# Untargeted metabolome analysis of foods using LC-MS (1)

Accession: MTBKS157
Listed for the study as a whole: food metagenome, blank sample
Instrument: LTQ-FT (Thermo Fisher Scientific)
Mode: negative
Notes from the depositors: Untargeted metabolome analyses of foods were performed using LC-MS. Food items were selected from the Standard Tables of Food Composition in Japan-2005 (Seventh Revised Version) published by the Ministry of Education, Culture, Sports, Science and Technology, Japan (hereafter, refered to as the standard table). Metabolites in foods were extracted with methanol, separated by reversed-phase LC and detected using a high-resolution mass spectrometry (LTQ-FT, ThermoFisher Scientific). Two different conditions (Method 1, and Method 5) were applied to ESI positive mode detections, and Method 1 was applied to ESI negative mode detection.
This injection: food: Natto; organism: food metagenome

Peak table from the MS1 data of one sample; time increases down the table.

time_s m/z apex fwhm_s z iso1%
3259 1003.511 2.1e6 16 1 55
3259 1423.637 5.2e5 19 1 67
3260 957.509 4.6e5 16 1 46
3266 732.304 4.2e5 18 1 29
3266 1283.601 3.6e5 10 2 133
3271 1189.563 5.5e6 21 1 72
3279 1190.066 1.9e6 19 1 31
3279 617.281 8.1e5 21 2 61
3281 1131.562 7.1e5 13 2 117
3281 594.279 4.4e5 16 - -
3283 1119.562 6.9e5 18 1 51
3285 1291.597 1.5e6 12 2 138
3287 1393.626 3.0e6 7 1 82
3287 1394.132 1.0e6 16 2 243
3304 1003.512 1.2e7 14 1 53
3304 957.507 2.8e6 14 1 51
3304 668.346 6.0e5 18 1 32
3310 1175.568 2.1e6 22 2 126
3315 1393.628 4.2e6 12 1 90
3315 1394.132 1.6e6 12 2 233
3323 1276.594 5.2e5 12 2 130
3325 1159.557 1.0e6 14 1 71
3327 789.362 4.4e5 14 1 42
3333 895.367 6.9e5 19 1 40
3338 1231.579 9.9e5 21 1 70
3340 1423.639 4.0e5 14 1 75
3343 644.198 6.6e6 16 1 34
3343 1289.409 3.4e5 13 1 62
3358 702.328 2.9e6 18 1 40
3364 253.051 1.3e6 11 1 11
3364 1377.636 9.3e5 14 1 78
3366 253.051 1.1e6 19 - -
3376 927.497 5.6e5 23 1 51
3378 973.502 9.4e5 21 1 50
3378 1231.577 7.5e5 25 1 64
3380 1160.566 6.6e5 15 2 129
3382 1394.131 2.1e6 21 2 125
3386 1393.629 2.6e6 21 1 101
3386 1105.503 1.1e6 28 1 62
3386 719.313 4.3e5 26 - -
3391 1439.634 1.4e6 26 1 74
3400 1017.492 5.0e5 15 1 50
3410 1001.497 3.5e5 17 1 52
3423 811.447 1.8e6 15 1 43
3423 1201.567 6.4e5 13 1 68
3428 1423.642 6.4e5 11 1 67
3436 1435.639 1.3e6 23 1 88
3436 1436.143 3.3e5 15 1 44
3449 1149.491 6.8e5 17 1 62
3451 1103.486 3.8e5 17 1 64
3457 1019.507 8.2e5 14 1 55
3457 973.503 5.2e5 14 1 46
3460 972.521 5.4e5 15 - -
3468 1093.535 1.0e6 17 2 124
3473 1001.496 1.4e7 17 1 54
3473 955.491 3.9e6 19 1 54
3473 1195.569 3.9e5 14 2 132
3481 781.439 3.9e5 19 1 43
3483 1435.642 5.8e5 9 1 86
3484 1289.584 3.3e5 12 1 66
3487 1231.576 3.1e6 17 1 72
3489 1232.081 4.8e5 11 1 36
3493 1419.645 4.4e5 16 1 71
3503 1393.631 6.4e5 13 1 69
3507 801.513 4.9e5 19 1 41
3517 1201.567 4.6e5 18 1 66
3520 1003.513 4.7e5 28 1 53
3533 651.410 1.1e6 17 1 34
3540 1435.641 4.1e5 10 1 79
3549 1231.574 4.5e6 11 1 83
3549 1232.077 1.7e6 11 2 222
3549 757.283 3.3e5 20 1 38
3557 925.482 1.5e6 18 1 56
3557 1078.529 1.3e6 18 2 121
3561 971.485 2.8e6 20 1 53
3583 1435.639 1.6e6 10 1 114
3583 1436.139 1.2e6 17 2 152
3610 1481.643 8.8e5 14 1 73
3610 1437.646 4.7e5 12 1 24
3612 809.432 9.1e5 17 1 43
3612 1201.567 3.7e5 21 1 67
3623 1273.587 1.2e6 16 1 74
3628 1419.647 4.4e5 9 2 96
3630 1465.648 1.0e6 12 1 80
3641 811.447 3.3e5 21 1 43
3667 1001.497 4.0e5 22 1 53
3671 1273.584 1.8e6 14 1 74
3675 779.422 3.5e5 17 1 40
3682 1243.578 5.3e5 13 1 65
3721 1435.639 8.5e5 13 1 75
3747 1073.516 7.9e5 14 1 58
3747 1027.511 3.2e5 14 1 59
3752 1001.496 5.2e5 16 1 52
3754 1017.490 1.3e6 15 1 54
3754 971.485 6.9e5 15 1 52
3763 269.045 2.8e6 8 1 3
3770 269.045 4.2e6 11 1 11
3770 430.281 3.2e5 15 1 21
3774 416.302 3.5e5 17 1 22
3781 1273.584 7.1e6 26 1 91
3781 1274.086 3.6e6 22 2 178
3791 999.483 5.6e5 20 1 53
3793 1296.592 4.9e5 20 2 157
3793 953.478 3.4e5 22 1 51
3798 1273.529 3.3e5 15 - -
3825 1001.496 2.2e6 16 1 55
3825 955.491 8.6e5 30 1 52
3836 1087.535 9.9e5 17 1 61
3836 1041.530 4.2e5 15 1 54
3838 985.502 1.5e6 24 1 50
3840 1243.579 1.4e6 15 1 69
3840 939.497 9.6e5 22 1 52
3844 1100.543 1.1e6 16 2 125
3855 1003.512 2.1e7 24 1 52
3855 957.506 1.2e7 26 1 57
3855 1436.771 8.6e5 19 2 171
3891 969.471 7.1e5 17 1 53
3891 923.467 3.3e5 15 1 51
3893 412.271 4.8e5 17 1 21
3895 955.492 7.1e5 15 1 50
3902 911.504 5.3e5 13 1 51
3910 944.524 5.9e5 34 - -
3910 1370.807 3.6e5 17 1 80
3914 400.271 3.8e5 14 1 23
3917 941.512 1.5e7 37 1 54
3917 1342.798 9.3e5 16 1 68
3924 973.506 3.9e5 28 1 48
3927 989.524 6.8e6 63 1 26
3927 927.500 4.6e5 15 1 48
3950 1286.771 7.7e5 17 1 68
3950 987.478 3.7e5 55 - -
3954 987.516 3.9e7 63 1 53
3958 977.492 6.6e5 70 1 56
3962 973.506 6.5e5 17 1 50
3962 927.500 4.8e5 17 1 46
3972 1057.525 3.3e5 18 1 53
4007 897.483 8.5e5 17 1 48
4028 1001.493 3.2e5 16 1 48
4041 414.286 7.7e5 13 1 21
4041 1045.522 6.2e5 15 1 54
4041 999.517 4.2e5 15 1 49
4043 897.487 3.6e5 15 1 51
4049 1326.803 5.4e5 13 1 76
4053 957.506 3.3e7 37 1 52
4056 911.501 1.8e7 33 1 52
4069 947.481 6.6e5 43 1 53
4090 925.518 1.4e6 19 1 51
4090 999.519 3.1e5 17 1 49
4093 971.523 2.0e6 19 1 54
4105 985.503 3.6e6 14 1 54
4105 1029.529 6.9e5 12 1 57
4105 983.525 3.4e5 14 1 51
4107 939.497 1.4e6 17 1 54
4115 841.460 3.5e6 27 1 47
4122 795.452 3.1e7 27 1 44
4126 1238.758 1.1e6 16 1 67
4128 1210.750 1.8e6 16 1 70
4130 857.587 6.4e5 16 1 48
4132 414.286 1.0e6 18 1 21
4156 442.292 6.6e5 21 1 21
4156 424.282 3.3e5 21 1 19
4170 1029.527 4.9e5 39 1 55
4190 983.523 4.3e5 31 1 54
4206 1113.550 1.8e6 22 1 61
4208 1067.546 4.3e5 22 1 55
4216 765.442 2.3e7 27 1 45
4216 811.449 1.8e6 21 1 44
4226 983.525 9.2e5 22 1 52
4229 1029.530 2.5e6 22 1 56
4247 955.490 1.1e6 17 1 53
4247 909.485 6.7e5 17 1 49
4251 402.286 5.4e5 20 1 20
4263 973.449 3.3e5 18 1 47
4297 895.505 1.9e6 19 1 51
4297 941.512 1.1e6 19 1 53
4299 793.438 6.5e5 21 1 44
4321 779.459 7.2e5 19 1 45
4325 1083.537 9.7e5 20 1 61
4328 1037.532 4.0e5 17 1 57
4375 416.301 7.0e5 21 1 19
4378 251.071 3.0e6 14 1 8
4382 721.364 5.8e5 18 1 31
4389 251.071 3.4e6 11 1 11
4402 456.308 3.7e5 18 1 21
4424 685.365 7.1e5 17 1 34
4439 921.485 3.5e5 20 1 52
4466 372.275 5.1e5 17 1 19
4482 1015.511 1.6e6 18 1 55
4484 969.506 4.5e5 18 1 53
4533 474.262 1.8e6 22 1 23
4533 685.365 4.8e5 20 1 31
4588 633.400 5.5e6 22 1 39
4588 1267.812 7.4e5 12 1 83
4612 1029.526 7.7e5 20 1 56
4638 985.501 3.5e5 19 1 56
4644 723.381 6.3e5 19 1 37
4644 677.376 3.5e5 19 1 35
4676 313.238 6.1e5 10 1 22
4681 313.238 8.4e5 13 1 16
4728 562.315 7.5e5 30 1 29
